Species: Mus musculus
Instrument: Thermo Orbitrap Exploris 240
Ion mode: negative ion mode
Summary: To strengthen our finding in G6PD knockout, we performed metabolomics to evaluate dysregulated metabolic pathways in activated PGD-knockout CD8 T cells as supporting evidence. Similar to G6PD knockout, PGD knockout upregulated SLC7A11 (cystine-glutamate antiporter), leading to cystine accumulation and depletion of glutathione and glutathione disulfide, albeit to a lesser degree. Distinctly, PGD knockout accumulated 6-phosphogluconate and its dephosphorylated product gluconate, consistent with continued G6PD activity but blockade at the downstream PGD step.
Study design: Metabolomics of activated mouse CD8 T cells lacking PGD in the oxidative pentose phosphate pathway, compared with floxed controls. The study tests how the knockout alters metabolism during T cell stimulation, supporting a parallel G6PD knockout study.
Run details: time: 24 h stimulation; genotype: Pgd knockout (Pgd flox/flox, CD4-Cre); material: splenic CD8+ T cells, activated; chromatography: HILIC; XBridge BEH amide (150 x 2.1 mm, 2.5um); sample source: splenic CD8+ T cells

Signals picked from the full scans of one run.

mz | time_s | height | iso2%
146.908 | 235 | 9.7e4 | -
139.897 | 235 | 6.5e4 | -
197.038 | 235 | 4.7e4 | -
282.067 | 235 | 4.6e4 | -
530.092 | 236 | 6.9e5 | -
171.139 | 236 | 6.6e5 | -
221.801 | 236 | 5.2e5 | -
130.931 | 236 | 4.1e5 | -
352.040 | 236 | 2.1e5 | -
116.935 | 236 | 2.0e5 | -
132.930 | 236 | 1.7e5 | -
269.212 | 236 | 1.6e5 | -
391.049 | 236 | 1.1e5 | -
221.862 | 236 | 1.1e5 | -
179.035 | 236 | 9.5e4 | -
359.545 | 236 | 8.9e4 | -
227.794 | 236 | 8.6e4 | -
203.869 | 236 | 7.1e4 | -
230.828 | 236 | 6.4e4 | -
244.138 | 236 | 6.4e4 | -
205.867 | 236 | 5.9e4 | -
228.830 | 236 | 5.4e4 | -
312.731 | 236 | 3.9e4 | -
146.025 | 236 | 3.7e4 | -
230.122 | 236 | 3.3e4 | -
188.075 | 237 | 7.7e5 | -
289.102 | 237 | 6.9e5 | -
271.228 | 237 | 5.5e5 | -
112.986 | 237 | 4.9e5 | -
333.593 | 237 | 4.2e5 | -
202.091 | 237 | 4.0e5 | -
255.114 | 237 | 3.6e5 | -
221.118 | 237 | 3.1e5 | -
213.150 | 237 | 2.6e5 | -
299.259 | 237 | 2.2e5 | -
225.008 | 237 | 2.1e5 | -
365.116 | 237 | 2.1e5 | -
335.223 | 237 | 1.9e5 | -
407.632 | 237 | 1.8e5 | -
297.244 | 237 | 1.6e5 | -
